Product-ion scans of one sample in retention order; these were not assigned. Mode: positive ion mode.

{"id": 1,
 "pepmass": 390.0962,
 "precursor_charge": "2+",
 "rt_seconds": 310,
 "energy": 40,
 "msms": [[471.066, 75], [359.036, 73], [345.022, 59], [326.583, 61], [317.066, 90], [316.570, 206], [308.057, 68], [300.966, 63], [275.070, 59], [274.060, 183], [267.026, 149], [241.995, 130], [216.403, 207], [177.033, 60], [130.050, 934], [84.045, 1000], [76.040, 253], [74.006, 62]]}

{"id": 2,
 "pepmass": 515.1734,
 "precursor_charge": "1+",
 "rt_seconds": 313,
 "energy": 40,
 "msms": [[515.173, 1000], [369.116, 13], [331.101, 11], [300.953, 16], [212.103, 6], [188.071, 10], [177.054, 6], [169.047, 6], [146.060, 7], [137.060, 12], [124.039, 7], [106.029, 5], [70.066, 6]]}

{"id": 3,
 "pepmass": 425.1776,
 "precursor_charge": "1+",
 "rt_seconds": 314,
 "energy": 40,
 "msms": [[425.177, 1000], [407.257, 15], [389.242, 8], [367.136, 9], [300.960, 10], [249.073, 12], [220.222, 10], [203.053, 6], [197.006, 6], [188.071, 8], [177.055, 5], [151.039, 7], [85.029, 6], [81.034, 5], [72.081, 10], [70.066, 13]]}

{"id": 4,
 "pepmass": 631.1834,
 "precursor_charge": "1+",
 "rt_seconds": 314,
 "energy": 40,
 "msms": [[631.183, 1000], [613.339, 37], [613.210, 79], [571.160, 43], [569.186, 35], [430.066, 34], [333.073, 35], [300.957, 84], [147.044, 35], [135.868, 33], [127.122, 35], [84.081, 70], [70.066, 35]]}

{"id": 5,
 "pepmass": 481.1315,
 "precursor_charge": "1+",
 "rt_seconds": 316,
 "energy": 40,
 "msms": [[481.129, 1000], [463.238, 15], [403.076, 7], [397.090, 16], [361.067, 7], [349.164, 10], [349.082, 22], [321.075, 14], [309.074, 6], [300.993, 8], [300.958, 22], [295.058, 8], [287.073, 11], [229.068, 14], [177.056, 6], [173.042, 111], [124.039, 6], [70.066, 7]]}

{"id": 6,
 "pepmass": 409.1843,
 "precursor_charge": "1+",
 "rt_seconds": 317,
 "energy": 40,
 "msms": [[409.182, 1000], [391.081, 91], [381.107, 70], [363.089, 68], [349.070, 27], [335.093, 40], [325.071, 106], [321.075, 31], [295.060, 39], [229.120, 28], [219.018, 34], [205.097, 99], [203.053, 302], [188.071, 174], [158.997, 28], [146.060, 84], [121.028, 32], [98.976, 73]]}

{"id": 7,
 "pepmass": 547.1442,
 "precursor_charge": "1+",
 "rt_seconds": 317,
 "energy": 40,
 "msms": [[547.141, 873], [529.134, 661], [511.123, 806], [499.123, 542], [481.112, 537], [469.113, 679], [451.102, 400], [433.092, 407], [427.103, 714], [409.091, 562], [391.081, 450], [379.081, 997], [349.070, 841], [337.070, 385], [325.071, 660], [321.076, 690], [307.060, 540], [295.060, 1000]]}

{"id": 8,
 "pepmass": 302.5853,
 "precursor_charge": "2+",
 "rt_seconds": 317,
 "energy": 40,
 "msms": [[282.033, 414], [266.044, 336], [258.063, 314], [257.040, 539], [251.070, 699], [247.041, 388], [233.081, 379], [216.078, 462], [215.070, 317], [214.053, 310], [213.356, 341], [213.330, 907], [196.035, 325], [177.055, 603], [155.016, 622], [130.050, 712], [122.027, 512], [84.045, 1000]]}

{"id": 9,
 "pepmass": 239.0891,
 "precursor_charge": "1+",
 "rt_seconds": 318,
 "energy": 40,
 "msms": [[239.090, 1000], [221.118, 48], [221.079, 48], [207.066, 53], [193.123, 31], [193.086, 42], [175.040, 31], [161.060, 38], [151.039, 31], [149.097, 43], [137.060, 37], [133.065, 30], [109.065, 31], [105.070, 39], [91.055, 35], [83.050, 28], [81.070, 38], [67.055, 28]]}

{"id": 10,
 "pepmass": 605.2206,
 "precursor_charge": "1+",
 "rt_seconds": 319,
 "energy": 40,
 "msms": [[605.223, 1000], [488.211, 24], [300.954, 47], [268.083, 33], [258.133, 23], [217.170, 126], [214.054, 31], [205.047, 23], [124.039, 29], [70.066, 31]]}

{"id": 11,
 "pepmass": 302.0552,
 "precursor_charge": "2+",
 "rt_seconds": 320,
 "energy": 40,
 "msms": [[302.057, 277], [285.124, 313], [284.114, 196], [272.547, 241], [272.044, 1000], [266.044, 288], [257.039, 291], [227.028, 200], [221.028, 300], [213.988, 409], [207.031, 158], [206.023, 180], [171.055, 159], [159.092, 480], [132.081, 154], [98.976, 378], [70.066, 253], [56.966, 168]]}

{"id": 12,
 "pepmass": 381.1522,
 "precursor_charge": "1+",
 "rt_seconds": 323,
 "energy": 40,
 "msms": [[381.151, 1000], [363.094, 5], [300.951, 8], [214.220, 47], [177.054, 9], [98.975, 7]]}

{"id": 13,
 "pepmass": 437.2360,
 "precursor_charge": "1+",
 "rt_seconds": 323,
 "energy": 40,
 "msms": [[437.236, 1000], [369.116, 6], [350.149, 7], [303.076, 9], [300.978, 7], [261.075, 6], [248.000, 12], [204.103, 8], [159.033, 9], [147.044, 26], [72.082, 6]]}

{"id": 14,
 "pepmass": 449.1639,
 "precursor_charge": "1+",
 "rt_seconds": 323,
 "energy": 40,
 "msms": [[449.164, 1000], [431.252, 46], [361.165, 59], [299.054, 22], [287.056, 52], [273.131, 634], [217.843, 43], [217.816, 28], [207.065, 47], [185.081, 137], [185.043, 19], [181.050, 20], [175.039, 31], [153.054, 76], [125.060, 22], [124.040, 61], [106.029, 27], [70.066, 29]]}

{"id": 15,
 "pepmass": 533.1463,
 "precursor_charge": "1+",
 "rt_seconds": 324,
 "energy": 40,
 "msms": [[533.144, 1000], [329.084, 590], [300.961, 39], [269.063, 29], [245.063, 69], [227.053, 427], [214.164, 110], [214.138, 38], [207.140, 17], [207.066, 26], [205.048, 39], [189.052, 42], [177.055, 24], [175.039, 21], [151.039, 18], [137.060, 22], [85.029, 14], [81.034, 16]]}

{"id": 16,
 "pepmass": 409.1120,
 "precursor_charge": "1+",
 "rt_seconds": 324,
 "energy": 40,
 "msms": [[409.113, 1000], [203.052, 113]]}

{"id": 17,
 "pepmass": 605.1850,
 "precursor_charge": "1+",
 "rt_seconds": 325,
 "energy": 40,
 "msms": [[587.173, 381], [417.121, 317], [402.100, 399], [372.087, 287], [355.117, 313], [300.964, 1000], [246.051, 458], [223.028, 249], [203.053, 407], [201.037, 365], [185.043, 251], [177.055, 388], [175.039, 399], [124.039, 534], [98.976, 270], [84.081, 263]]}

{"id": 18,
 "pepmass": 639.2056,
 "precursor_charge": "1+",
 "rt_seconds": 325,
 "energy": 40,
 "msms": [[639.204, 1000], [595.217, 81], [493.133, 25], [445.146, 36], [444.140, 90], [443.132, 28], [429.115, 56], [415.137, 26], [365.098, 34], [331.080, 177], [315.051, 49], [300.982, 69], [300.941, 38], [207.068, 27], [205.047, 455], [177.054, 24], [124.039, 32], [71.020, 36]]}

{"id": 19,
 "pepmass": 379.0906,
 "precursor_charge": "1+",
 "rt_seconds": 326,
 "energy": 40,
 "msms": [[379.090, 572], [369.108, 80], [351.095, 509], [333.087, 87], [289.037, 52], [273.065, 86], [234.990, 114], [231.054, 177], [219.018, 137], [215.802, 64], [213.043, 92], [189.043, 121], [177.007, 240], [171.033, 73], [158.996, 750], [116.986, 205], [98.976, 1000], [56.965, 62]]}

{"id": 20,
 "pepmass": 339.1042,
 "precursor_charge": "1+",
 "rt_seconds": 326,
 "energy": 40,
 "msms": [[339.102, 1000], [321.096, 58], [219.061, 18], [218.839, 28], [178.058, 20], [177.054, 458], [165.014, 25], [149.060, 26], [145.028, 174], [137.060, 17], [135.003, 17], [117.034, 48], [116.993, 27], [109.028, 16], [104.993, 203], [81.034, 23], [69.034, 21], [62.982, 21]]}

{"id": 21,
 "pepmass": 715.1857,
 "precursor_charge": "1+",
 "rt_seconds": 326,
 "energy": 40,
 "msms": [[715.181, 1000], [592.368, 43], [553.131, 469], [520.437, 36], [395.130, 248], [369.113, 47], [323.095, 37], [300.974, 56], [300.938, 48], [270.165, 36], [219.749, 191], [205.048, 53], [151.039, 162], [124.039, 72], [70.066, 33]]}

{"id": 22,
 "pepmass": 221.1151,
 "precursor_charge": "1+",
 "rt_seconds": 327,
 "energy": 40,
 "msms": [[176.070, 33], [175.112, 30], [161.097, 22], [161.060, 85], [161.018, 30], [160.076, 68], [159.040, 30], [148.076, 68], [146.061, 22], [133.102, 25], [130.065, 29], [123.081, 25], [119.086, 28], [105.070, 38], [91.055, 27], [74.061, 49], [58.066, 1000]]}

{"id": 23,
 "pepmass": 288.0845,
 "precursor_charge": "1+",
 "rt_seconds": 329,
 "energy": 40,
 "msms": [[288.085, 1000], [257.064, 18], [243.175, 11], [231.066, 9], [229.097, 22], [170.097, 10], [156.081, 16], [144.080, 9], [137.059, 9], [127.039, 17], [99.044, 15], [95.978, 9], [90.977, 9], [86.097, 16], [83.049, 11], [81.071, 10], [81.034, 13], [72.081, 13]]}

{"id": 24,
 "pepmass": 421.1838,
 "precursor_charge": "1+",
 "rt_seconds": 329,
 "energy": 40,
 "msms": [[421.187, 1000], [404.178, 15], [403.172, 177], [385.161, 40], [376.049, 9], [375.114, 10], [329.109, 29], [287.098, 25], [287.060, 8], [277.071, 23], [235.060, 28], [234.990, 19], [232.006, 8], [219.065, 11], [214.903, 31], [151.039, 12], [124.039, 9], [70.066, 7]]}

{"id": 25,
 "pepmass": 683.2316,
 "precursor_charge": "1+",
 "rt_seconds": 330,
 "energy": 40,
 "msms": [[683.229, 1000], [653.217, 127], [459.162, 40], [458.154, 284], [300.951, 87], [291.083, 72], [275.088, 75], [261.073, 86], [232.071, 115], [230.056, 161], [217.048, 37], [207.065, 31], [205.047, 83], [200.013, 27], [189.052, 707], [181.050, 32], [132.956, 27], [111.042, 130]]}

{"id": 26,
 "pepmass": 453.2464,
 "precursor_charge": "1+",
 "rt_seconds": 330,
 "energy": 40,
 "msms": [[453.245, 1000], [436.075, 18], [435.070, 112], [408.079, 30], [407.076, 217], [407.015, 12], [380.086, 29], [379.081, 202], [363.050, 24], [347.050, 21], [341.028, 12], [317.030, 39], [313.034, 30], [300.981, 23], [291.049, 32], [285.040, 13], [232.037, 22], [107.049, 100]]}

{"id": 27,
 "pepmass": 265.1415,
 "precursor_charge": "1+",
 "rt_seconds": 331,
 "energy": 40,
 "msms": [[265.141, 1000], [247.133, 34], [216.834, 33], [207.099, 35], [205.086, 19], [203.107, 21], [187.112, 15], [175.075, 21], [173.060, 18], [147.080, 16], [145.065, 20], [135.081, 21], [122.071, 29], [121.029, 15], [119.086, 22], [105.070, 23], [95.050, 16], [91.054, 23]]}

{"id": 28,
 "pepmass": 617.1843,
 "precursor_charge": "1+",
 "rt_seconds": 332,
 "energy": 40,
 "msms": [[617.183, 1000], [300.971, 45], [300.936, 13], [278.127, 10], [268.082, 19], [207.065, 16], [131.049, 11], [124.039, 25], [117.102, 11], [104.130, 11], [98.079, 10], [70.066, 10]]}

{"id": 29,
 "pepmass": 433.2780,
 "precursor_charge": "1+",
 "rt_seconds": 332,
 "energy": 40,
 "msms": [[433.276, 1000], [415.259, 7], [271.059, 20], [213.861, 12], [213.835, 11]]}

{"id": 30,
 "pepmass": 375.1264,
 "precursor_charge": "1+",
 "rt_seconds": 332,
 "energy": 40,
 "msms": [[375.126, 1000], [300.966, 10], [241.105, 10], [215.021, 28], [214.996, 9], [199.094, 58], [199.022, 9], [163.000, 6]]}

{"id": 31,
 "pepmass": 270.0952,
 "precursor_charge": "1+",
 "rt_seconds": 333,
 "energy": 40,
 "msms": [[270.095, 1000], [256.029, 11], [238.142, 289], [227.070, 11], [218.045, 28], [218.018, 33], [211.077, 22], [183.081, 16], [182.070, 12], [181.050, 14], [165.070, 17], [157.011, 337], [154.084, 40], [127.039, 19], [91.055, 11], [84.960, 16], [81.034, 18], [72.081, 15]]}

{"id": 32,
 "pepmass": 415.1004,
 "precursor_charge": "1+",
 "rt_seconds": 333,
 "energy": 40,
 "msms": [[397.257, 167], [355.246, 874], [327.214, 1000], [220.033, 190], [181.049, 219]]}

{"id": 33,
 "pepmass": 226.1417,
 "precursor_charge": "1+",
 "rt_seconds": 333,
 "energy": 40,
 "msms": [[226.141, 388], [195.118, 27], [194.115, 1000], [167.071, 20]]}

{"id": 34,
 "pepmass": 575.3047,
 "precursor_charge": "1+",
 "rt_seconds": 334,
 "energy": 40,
 "msms": [[575.304, 1000], [557.292, 25], [513.304, 31], [413.250, 72], [395.239, 43], [218.923, 40], [208.069, 46], [207.088, 19], [207.065, 919], [207.042, 20], [179.071, 24], [175.039, 453], [147.044, 227], [119.049, 252], [91.055, 151], [70.066, 21], [63.920, 27]]}

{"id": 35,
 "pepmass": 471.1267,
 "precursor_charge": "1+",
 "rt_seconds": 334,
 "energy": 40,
 "msms": [[471.127, 1000], [427.137, 23], [425.146, 20], [425.079, 23], [319.050, 30], [300.966, 25], [248.065, 71], [247.058, 84], [246.050, 448], [231.063, 67], [217.047, 43], [216.945, 39], [216.919, 57], [177.054, 26], [168.981, 21], [151.039, 23], [98.976, 33], [56.966, 22]]}

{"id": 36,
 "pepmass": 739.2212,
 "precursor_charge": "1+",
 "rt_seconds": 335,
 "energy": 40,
 "msms": [[739.219, 1000], [696.233, 46], [695.231, 926], [517.343, 42], [462.501, 40], [300.962, 119], [220.035, 60], [216.886, 311], [216.862, 104], [215.068, 84], [208.069, 81], [207.066, 145], [205.047, 109], [189.053, 118], [177.057, 43], [175.039, 68], [159.042, 151], [119.049, 58]]}

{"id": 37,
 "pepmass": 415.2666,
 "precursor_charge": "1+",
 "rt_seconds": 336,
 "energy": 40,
 "msms": [[415.266, 1000], [397.256, 6], [355.246, 26], [327.214, 26], [181.050, 5]]}

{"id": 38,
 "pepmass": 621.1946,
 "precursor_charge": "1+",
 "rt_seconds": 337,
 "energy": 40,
 "msms": [[621.193, 1000], [424.109, 31], [300.968, 26], [268.085, 13], [205.047, 37], [177.055, 12], [175.037, 12], [70.066, 11], [69.023, 24], [69.019, 26]]}

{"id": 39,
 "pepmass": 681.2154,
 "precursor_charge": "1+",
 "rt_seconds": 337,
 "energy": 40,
 "msms": [[681.214, 1000], [457.147, 154], [456.139, 235], [441.119, 45], [407.410, 26], [401.120, 52], [303.083, 58], [300.981, 46], [300.943, 42], [231.062, 54], [230.054, 157], [205.048, 150], [204.039, 65], [181.050, 26], [177.055, 31], [175.040, 24], [151.039, 30], [70.066, 23]]}

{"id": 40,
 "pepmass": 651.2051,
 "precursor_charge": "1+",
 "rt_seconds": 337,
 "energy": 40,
 "msms": [[651.203, 1000], [533.667, 21], [457.145, 64], [456.139, 154], [349.737, 18], [330.236, 19], [302.871, 17], [300.979, 31], [300.947, 27], [277.161, 19], [231.063, 29], [230.056, 69], [205.047, 114], [204.160, 19], [147.003, 17], [114.106, 18], [106.029, 20]]}

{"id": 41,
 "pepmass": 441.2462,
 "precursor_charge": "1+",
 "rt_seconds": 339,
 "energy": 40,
 "msms": [[441.244, 1000], [423.153, 13], [411.104, 17], [409.091, 24], [397.176, 14], [397.125, 89], [339.113, 20], [315.112, 17], [297.100, 64], [279.091, 15], [246.050, 152], [218.055, 20], [201.053, 26], [177.054, 14], [158.997, 22], [151.039, 22], [98.976, 57], [64.978, 14]]}

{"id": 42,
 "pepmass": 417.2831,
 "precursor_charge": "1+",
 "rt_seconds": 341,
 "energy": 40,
 "msms": [[417.281, 1000], [399.143, 11], [387.144, 28], [235.097, 8], [233.081, 19], [205.086, 8], [191.070, 31], [182.053, 8], [181.050, 149], [173.060, 39], [168.074, 14], [167.070, 272], [163.075, 8], [153.054, 8], [145.065, 22], [123.044, 14], [117.070, 9], [107.049, 17]]}

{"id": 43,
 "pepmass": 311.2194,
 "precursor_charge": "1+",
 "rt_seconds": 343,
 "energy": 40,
 "msms": [[311.219, 1000], [297.101, 371], [297.065, 59], [293.138, 95], [283.122, 70], [279.152, 95], [279.101, 72], [269.106, 116], [251.101, 90], [249.146, 193], [239.029, 58], [219.081, 63], [137.060, 114], [84.960, 115], [56.966, 134]]}

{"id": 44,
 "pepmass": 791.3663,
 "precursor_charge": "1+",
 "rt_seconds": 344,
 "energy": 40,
 "msms": [[791.365, 931], [747.380, 296], [726.823, 94], [635.574, 104], [611.674, 97], [590.290, 95], [543.313, 118], [525.300, 223], [463.308, 179], [393.270, 80], [331.918, 80], [300.959, 321], [289.053, 96], [245.065, 92], [215.204, 1000], [149.017, 85]]}

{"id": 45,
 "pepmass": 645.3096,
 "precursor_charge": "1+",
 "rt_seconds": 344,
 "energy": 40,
 "msms": [[645.311, 1000], [627.305, 68], [627.201, 98], [601.316, 157], [559.314, 56], [527.393, 32], [409.109, 50], [397.257, 115], [379.244, 141], [361.285, 43], [300.976, 83], [289.053, 120], [245.063, 96], [110.878, 25], [72.081, 39], [54.927, 29]]}

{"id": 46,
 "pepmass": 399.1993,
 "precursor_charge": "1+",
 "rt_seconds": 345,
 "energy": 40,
 "msms": [[339.250, 639], [311.219, 1000], [217.250, 570]]}

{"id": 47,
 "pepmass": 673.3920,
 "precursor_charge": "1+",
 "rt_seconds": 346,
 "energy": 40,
 "msms": [[673.393, 1000], [588.440, 21], [337.035, 18], [300.959, 71], [246.099, 19], [214.787, 207]]}

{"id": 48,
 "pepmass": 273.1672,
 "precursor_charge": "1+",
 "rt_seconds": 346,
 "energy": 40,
 "msms": [[273.167, 1000], [259.084, 6], [255.174, 7], [157.101, 8], [147.080, 7], [145.101, 14], [143.086, 6], [133.101, 8], [131.085, 15], [119.085, 10], [109.064, 6], [107.086, 7], [105.070, 11], [95.086, 8], [93.070, 8], [91.054, 8], [81.070, 10], [55.055, 8]]}

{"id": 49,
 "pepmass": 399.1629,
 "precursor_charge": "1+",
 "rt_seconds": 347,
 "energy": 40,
 "msms": [[399.163, 1000], [381.260, 88], [339.250, 225], [311.219, 239], [300.978, 85]]}

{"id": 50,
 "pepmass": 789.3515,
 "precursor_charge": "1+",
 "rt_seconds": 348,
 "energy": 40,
 "msms": [[789.352, 1000], [745.365, 201], [583.307, 127], [523.287, 254], [461.287, 126], [361.235, 221], [300.965, 380], [274.216, 96], [245.064, 124], [59.009, 77]]}

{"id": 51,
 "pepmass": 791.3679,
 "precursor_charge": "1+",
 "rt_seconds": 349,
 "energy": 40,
 "msms": [[791.364, 1000], [747.378, 206], [729.976, 75], [550.165, 71], [543.310, 90], [525.302, 190], [498.300, 79], [463.301, 92], [363.247, 92], [300.971, 261], [245.063, 147], [184.976, 69], [155.844, 70], [86.115, 91]]}

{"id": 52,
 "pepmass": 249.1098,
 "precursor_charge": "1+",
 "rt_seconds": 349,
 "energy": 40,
 "msms": [[249.112, 1000], [231.138, 31], [231.102, 29], [217.083, 30], [187.075, 46], [161.097, 32], [159.080, 60], [145.065, 29], [133.102, 29], [131.085, 61], [129.070, 33], [119.086, 34], [107.086, 34], [105.070, 55], [95.050, 39], [93.070, 42], [81.070, 47], [67.055, 28]]}

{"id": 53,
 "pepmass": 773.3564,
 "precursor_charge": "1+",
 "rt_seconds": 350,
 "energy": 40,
 "msms": [[773.354, 1000], [729.372, 110], [611.309, 140], [567.309, 234], [533.796, 84], [525.302, 124], [507.296, 148], [363.251, 266], [345.240, 296], [300.951, 240], [289.053, 189], [245.065, 139], [185.042, 270], [135.180, 94]]}

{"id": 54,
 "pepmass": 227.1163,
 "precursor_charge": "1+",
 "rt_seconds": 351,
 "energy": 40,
 "msms": [[213.098, 56], [209.115, 764], [195.099, 1000], [169.086, 138], [167.071, 26], [163.112, 31], [158.964, 75], [121.101, 24], [107.086, 53], [105.070, 20], [97.065, 21], [95.086, 39], [93.070, 25], [90.977, 433], [81.070, 27], [79.055, 22], [69.071, 28], [55.019, 25]]}

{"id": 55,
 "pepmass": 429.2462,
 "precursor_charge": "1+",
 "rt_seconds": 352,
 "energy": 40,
 "msms": [[429.243, 1000], [412.317, 9], [412.236, 7], [411.235, 62], [399.235, 6], [398.258, 6], [397.256, 69], [397.197, 6], [367.246, 6], [351.215, 7], [289.052, 7], [229.075, 9], [225.109, 7], [209.114, 6], [203.053, 6], [124.039, 6], [118.086, 8], [64.978, 25]]}

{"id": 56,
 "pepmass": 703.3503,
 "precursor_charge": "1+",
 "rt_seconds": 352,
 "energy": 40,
 "msms": [[703.350, 1000], [641.352, 41], [543.479, 33], [541.291, 60], [523.291, 54], [483.574, 34], [461.288, 42], [357.743, 34], [300.946, 74], [214.906, 110], [214.880, 301], [112.141, 30], [101.117, 32], [100.114, 34]]}

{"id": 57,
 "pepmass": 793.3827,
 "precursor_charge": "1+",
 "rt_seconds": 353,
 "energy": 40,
 "msms": [[793.379, 1000], [749.386, 230], [609.077, 86], [545.326, 106], [527.318, 242], [526.186, 78], [365.268, 109], [300.969, 131], [289.054, 114], [245.064, 150], [217.156, 166], [217.130, 506], [185.043, 156], [126.105, 73], [67.084, 71]]}

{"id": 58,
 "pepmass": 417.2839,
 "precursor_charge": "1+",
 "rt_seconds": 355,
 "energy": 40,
 "msms": [[417.280, 1000], [399.265, 12], [387.144, 43], [259.130, 7], [235.097, 9], [233.082, 21], [205.086, 10], [181.050, 105], [173.060, 50], [168.074, 18], [167.070, 341], [152.047, 7], [145.065, 25], [123.044, 17], [117.070, 12], [115.054, 7], [107.050, 15]]}

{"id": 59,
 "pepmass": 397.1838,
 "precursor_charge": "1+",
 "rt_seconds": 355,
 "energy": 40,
 "msms": [[379.247, 924], [337.234, 851], [309.203, 1000], [239.125, 383], [217.835, 417]]}

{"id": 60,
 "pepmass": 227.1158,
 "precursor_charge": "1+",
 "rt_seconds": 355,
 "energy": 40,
 "msms": [[213.991, 139], [213.964, 53], [213.080, 46], [209.154, 35], [209.115, 236], [195.099, 304], [167.071, 37], [158.964, 182], [157.102, 37], [143.086, 36], [125.096, 32], [121.101, 42], [107.086, 50], [95.050, 46], [93.070, 34], [90.977, 1000], [84.960, 51], [81.070, 28]]}

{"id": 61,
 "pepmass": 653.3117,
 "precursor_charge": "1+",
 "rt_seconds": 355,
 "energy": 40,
 "msms": [[653.307, 97], [609.320, 428], [567.310, 258], [549.300, 98], [527.319, 930], [526.106, 102], [467.299, 154], [429.043, 85], [300.967, 351], [214.237, 1000], [214.211, 180], [185.043, 158], [104.993, 355]]}

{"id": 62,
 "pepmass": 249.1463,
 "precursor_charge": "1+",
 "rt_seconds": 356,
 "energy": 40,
 "msms": [[249.146, 1000], [231.137, 9], [231.098, 9], [217.249, 21], [217.048, 11], [159.080, 10], [131.086, 13], [121.101, 7], [119.085, 8], [109.101, 9], [109.065, 7], [107.086, 8], [105.070, 8], [95.086, 11], [95.049, 10], [93.070, 10], [91.054, 10], [81.070, 11]]}

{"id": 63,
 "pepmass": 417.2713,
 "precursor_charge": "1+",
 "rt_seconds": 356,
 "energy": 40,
 "msms": [[399.263, 76], [387.144, 144], [301.175, 32], [235.097, 34], [233.080, 51], [214.860, 79], [205.086, 33], [191.071, 29], [181.050, 322], [173.060, 135], [168.074, 46], [167.070, 1000], [145.065, 72], [123.044, 40], [117.070, 47], [115.054, 27], [107.050, 40], [64.978, 26]]}

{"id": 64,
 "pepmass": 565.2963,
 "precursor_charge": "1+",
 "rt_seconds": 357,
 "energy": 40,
 "msms": [[565.289, 1000], [483.290, 119], [441.276, 65], [421.253, 134], [403.240, 36], [399.270, 34], [385.229, 30], [381.260, 113], [300.978, 57], [213.866, 172], [213.839, 92], [147.003, 362], [145.023, 28], [116.991, 38], [104.992, 50], [103.013, 314], [64.978, 68], [62.982, 114]]}

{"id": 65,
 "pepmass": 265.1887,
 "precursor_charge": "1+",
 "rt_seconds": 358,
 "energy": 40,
 "msms": [[265.188, 1000], [255.040, 28], [247.167, 38], [247.132, 27], [237.029, 29], [219.175, 29], [145.101, 27], [122.071, 57], [121.101, 37], [109.102, 40], [107.086, 53], [105.070, 31], [95.086, 51], [93.070, 31], [81.070, 54], [69.071, 40], [67.055, 28], [55.055, 37]]}

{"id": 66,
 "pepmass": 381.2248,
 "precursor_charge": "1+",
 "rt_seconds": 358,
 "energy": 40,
 "msms": [[349.200, 902], [223.132, 458], [216.097, 1000], [181.121, 465]]}

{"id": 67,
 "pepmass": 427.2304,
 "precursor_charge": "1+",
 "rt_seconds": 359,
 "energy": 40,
 "msms": [[427.226, 1000], [409.215, 102], [397.219, 25], [396.245, 29], [395.240, 418], [377.232, 39], [369.187, 29], [365.234, 50], [337.196, 15], [300.949, 22], [225.112, 30], [216.094, 100], [203.054, 20], [197.116, 31], [121.102, 18], [95.086, 16], [64.978, 68], [58.961, 28]]}

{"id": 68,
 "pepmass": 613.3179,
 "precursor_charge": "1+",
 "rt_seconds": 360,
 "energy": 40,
 "msms": [[613.323, 1000], [595.311, 119], [569.327, 125], [527.316, 46], [513.379, 41], [502.333, 32], [432.850, 38], [365.266, 128], [347.255, 142], [300.960, 101], [289.053, 271], [245.063, 51], [215.058, 277], [215.032, 136], [130.033, 32], [64.978, 29], [60.891, 30], [54.983, 27]]}

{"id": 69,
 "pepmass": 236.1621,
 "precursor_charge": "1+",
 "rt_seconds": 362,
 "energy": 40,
 "msms": [[236.162, 1000], [213.468, 20], [213.441, 24]]}

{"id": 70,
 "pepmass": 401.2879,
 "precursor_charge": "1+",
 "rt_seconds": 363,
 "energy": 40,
 "msms": [[401.286, 1000], [369.097, 5], [167.070, 8], [64.978, 16]]}

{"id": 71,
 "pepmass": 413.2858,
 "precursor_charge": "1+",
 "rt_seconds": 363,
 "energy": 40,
 "msms": [[396.246, 112], [395.241, 1000], [381.262, 267], [355.209, 80], [353.230, 103], [325.197, 51], [64.978, 52]]}

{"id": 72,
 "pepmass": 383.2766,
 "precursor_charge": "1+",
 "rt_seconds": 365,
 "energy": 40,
 "msms": [[383.276, 1000], [300.970, 8], [214.819, 27]]}

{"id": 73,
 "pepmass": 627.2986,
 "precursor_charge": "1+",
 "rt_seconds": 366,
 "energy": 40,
 "msms": [[627.295, 1000], [609.280, 40], [583.312, 151], [566.848, 24], [521.015, 25], [379.246, 155], [361.235, 129], [324.227, 21], [300.947, 38], [289.053, 212], [271.044, 23], [245.063, 89], [238.779, 23], [217.863, 47], [217.836, 101], [141.165, 25], [98.073, 22]]}

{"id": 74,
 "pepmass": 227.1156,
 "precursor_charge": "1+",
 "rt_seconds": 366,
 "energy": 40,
 "msms": [[227.114, 609], [216.213, 55], [210.184, 21], [195.099, 55], [158.964, 174], [125.096, 20], [90.977, 1000], [84.960, 24]]}

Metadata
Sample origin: Triticum aestivum
MS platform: Thermo Q Exactive HF-X Orbitrap
Material: grain
Extract: 80% methanol
Strain: Zhengmai 7698
Method: positive polarity, C18
Sample: cultivar: ZM7698; chromatography: Reversed phase; Thermo Hypersil GOLD C18 (100 x 2.1mm, 1.9um)
Title: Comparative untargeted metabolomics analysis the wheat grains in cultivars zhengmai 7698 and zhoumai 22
